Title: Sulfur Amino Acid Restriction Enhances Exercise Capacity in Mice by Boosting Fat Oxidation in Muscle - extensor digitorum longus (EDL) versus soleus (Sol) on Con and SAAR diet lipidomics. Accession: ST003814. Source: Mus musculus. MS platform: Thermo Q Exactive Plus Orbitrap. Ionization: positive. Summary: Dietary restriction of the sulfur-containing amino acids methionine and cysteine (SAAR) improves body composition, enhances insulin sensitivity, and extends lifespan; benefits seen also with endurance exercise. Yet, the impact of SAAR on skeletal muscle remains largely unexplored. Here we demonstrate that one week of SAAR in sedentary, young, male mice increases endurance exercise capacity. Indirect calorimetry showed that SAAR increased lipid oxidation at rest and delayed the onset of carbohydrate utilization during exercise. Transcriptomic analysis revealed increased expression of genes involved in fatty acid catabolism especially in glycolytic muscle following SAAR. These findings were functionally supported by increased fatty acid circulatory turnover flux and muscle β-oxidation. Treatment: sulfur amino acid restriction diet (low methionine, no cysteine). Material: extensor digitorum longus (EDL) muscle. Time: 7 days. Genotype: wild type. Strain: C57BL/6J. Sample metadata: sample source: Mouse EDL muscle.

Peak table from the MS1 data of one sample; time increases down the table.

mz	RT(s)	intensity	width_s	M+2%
664.463	452	6.0e5	10	-
307.094	452	5.6e5	8	-
448.240	452	4.1e5	8	-
964.714	452	3.7e5	8	-
327.159	453	1.5e6	8	-
267.232	453	1.3e6	14	-
528.411	453	1.1e6	10	-
309.242	453	1.0e6	45	-
335.258	453	8.1e5	54	-
524.431	453	5.3e5	15	-
342.300	453	5.3e5	14	-
526.410	453	4.9e5	78	-
344.185	453	4.8e5	7	-
321.263	453	4.7e5	8	-
286.188	453	4.6e5	35	-
436.240	453	4.4e5	14	-
363.251	453	4.2e5	22	-
738.391	453	3.8e5	14	-
419.242	453	3.6e5	22	-
404.300	453	3.4e5	8	-
508.400	453	2.9e5	8	-
449.287	453	2.7e5	11	-
325.273	455	1.8e6	21	-
348.238	455	9.0e5	8	-
424.378	455	8.7e5	17	-
470.384	455	8.4e5	75	-
620.437	455	5.9e5	15	-
416.337	455	5.4e5	38	-
325.180	455	4.7e5	11	-
347.256	455	4.6e5	26	-
343.224	455	4.3e5	68	-
411.310	455	4.1e5	43	-
397.294	455	3.9e5	47	-
898.609	455	3.8e5	7	-
471.214	455	3.0e5	8	-
270.315	456	8.7e5	11	-
372.347	456	8.5e5	10	-
341.352	456	7.7e5	11	-
496.399	456	4.8e5	46	-
382.331	456	4.4e5	19	-
427.269	456	4.0e5	40	-
296.193	456	3.4e5	7	-
568.420	456	2.9e5	57	-
484.384	457	1.2e6	13	-
497.317	457	1.2e6	18	37
428.337	457	1.0e6	61	-
436.378	457	5.4e5	11	-
854.583	457	5.4e5	10	-
510.415	457	5.1e5	38	-
368.352	457	4.3e5	7	-
360.274	457	3.6e5	14	-
371.222	457	3.2e5	6	-
433.292	457	3.2e5	18	-
388.305	457	3.1e5	19	-
282.279	457	3.1e5	13	-
303.159	457	3.1e5	7	-
334.237	457	3.0e5	14	-
494.324	459	2.0e6	13	-
410.362	459	8.1e5	15	-
251.237	459	6.6e5	13	-
576.411	459	6.1e5	15	-
440.358	460	1.5e6	19	-
388.211	460	1.4e6	10	-
810.557	460	9.3e5	11	-
343.154	460	8.1e5	10	-
707.283	460	7.8e5	6	-
381.110	460	4.4e5	6	-
430.258	460	3.1e5	6	-
371.326	462	1.3e6	10	-
498.400	462	1.1e6	14	50
416.243	462	9.4e5	10	-
298.347	462	8.8e5	11	-
257.190	462	7.8e5	19	-
319.262	462	7.3e5	32	-
674.505	462	3.6e5	7	-
346.258	462	3.1e5	13	-
435.309	462	2.8e5	19	-
766.531	463	1.7e6	10	-
532.384	463	6.3e5	15	-
327.289	463	4.4e5	15	-
448.342	463	4.1e5	12	-
480.405	463	3.7e5	72	-
299.141	463	3.7e5	7	-
556.421	463	3.6e5	57	-
376.321	463	3.5e5	10	-
570.436	463	3.4e5	86	-
544.421	463	3.1e5	75	-
568.457	463	3.1e5	115	-
327.195	463	3.0e5	46	-
708.454	463	2.7e5	12	-
360.217	464	1.4e6	10	-
336.253	464	8.7e5	12	-
360.238	464	8.5e5	10	-
339.193	464	6.8e5	19	-
630.478	464	4.8e5	10	-
360.362	464	4.5e5	15	-
279.174	464	4.1e5	8	-
540.426	464	3.7e5	92	-
482.324	464	3.5e5	7	-
494.420	464	3.1e5	80	-
614.353	464	3.1e5	10	-
664.429	464	3.0e5	8	-
402.321	464	2.8e5	24	-
526.316	466	2.3e6	11	-
722.504	466	2.0e6	11	-
352.248	466	1.8e6	22	-
384.347	466	1.2e6	12	-
341.208	466	1.2e6	15	-
369.203	466	1.2e6	10	-
396.332	466	9.5e5	12	-
546.285	466	8.0e5	12	-
343.190	466	7.3e5	11	-
418.331	466	6.8e5	28	-
407.315	466	6.1e5	17	-
383.315	466	5.4e5	18	-
514.410	466	4.9e5	100	-
375.253	466	4.8e5	18	-
250.188	466	4.7e5	10	-
673.407	466	4.4e5	7	-
458.384	466	4.3e5	54	-
359.159	466	4.0e5	8	-
325.213	466	3.7e5	7	-
446.326	466	3.4e5	7	-
416.315	466	3.0e5	45	-
604.384	467	1.5e6	10	-
414.300	467	1.3e6	10	-
363.206	467	6.9e5	10	-
609.339	467	6.5e5	8	-
531.271	467	4.8e5	10	-
655.396	467	3.7e5	6	-
356.315	467	3.5e5	10	-
466.389	467	3.2e5	18	-
452.394	467	2.9e5	10	-
438.394	468	1.7e6	11	-
426.394	468	1.4e6	11	-
361.271	468	1.2e6	10	-
293.208	468	1.1e6	45	-
440.409	468	6.6e5	12	-
359.258	468	6.2e5	17	-
303.268	468	5.8e5	11	-
308.152	468	5.6e5	10	-
398.362	468	5.6e5	31	-
586.452	468	5.5e5	11	-
296.222	468	4.2e5	7	-
369.227	468	3.1e5	15	-
475.339	468	3.0e5	8	-
315.017	468	2.9e5	7	-
357.347	470	1.5e6	8	-
333.242	470	5.6e5	99	-
251.154	470	5.0e5	7	-
267.210	470	4.3e5	24	-
590.321	470	3.9e5	14	-
430.352	470	3.8e5	70	-
453.357	470	3.2e5	29	-
374.232	470	3.0e5	7	-
351.193	470	2.8e5	7	-
552.462	470	2.7e5	15	-
472.339	471	2.3e6	10	-
313.273	471	1.8e6	31	-
486.355	471	1.5e6	10	-
374.290	471	1.4e6	15	-
275.200	471	1.2e6	54	-
296.294	471	8.9e5	11	-
498.355	471	8.1e5	8	-
251.179	471	8.0e5	10	-
500.371	471	6.5e5	8	-
542.426	471	6.4e5	13	-
421.232	471	6.4e5	8	-
334.191	471	6.0e5	10	-
335.279	471	5.9e5	13	-
359.211	471	5.6e5	8	-
421.330	471	4.8e5	36	-
516.366	471	4.5e5	8	-
776.572	471	4.1e5	10	-
517.256	471	3.8e5	15	-
355.224	471	3.7e5	7	-
513.384	471	3.6e5	7	-
368.352	471	3.5e5	8	-
352.305	471	3.1e5	8	-
348.238	473	9.8e5	10	-
542.322	473	8.5e5	19	-
395.315	473	6.9e5	49	-
271.226	473	6.7e5	28	-
305.159	473	6.0e5	7	-
738.442	473	3.6e5	15	-
346.237	473	3.1e5	11	-
951.527	473	2.8e5	18	-
448.326	474	2.3e6	10	-
695.339	474	2.1e6	7	-
378.248	474	1.5e6	10	-
512.301	474	1.4e6	17	-
316.284	474	1.3e6	14	-
966.518	474	9.9e5	26	-
399.177	474	9.9e5	10	-
423.346	474	8.8e5	14	-
420.295	474	6.6e5	10	-
584.452	474	2.9e5	88	-
982.514	474	2.7e5	15	-
647.261	475	1.1e6	7	-
273.185	475	7.6e5	78	-
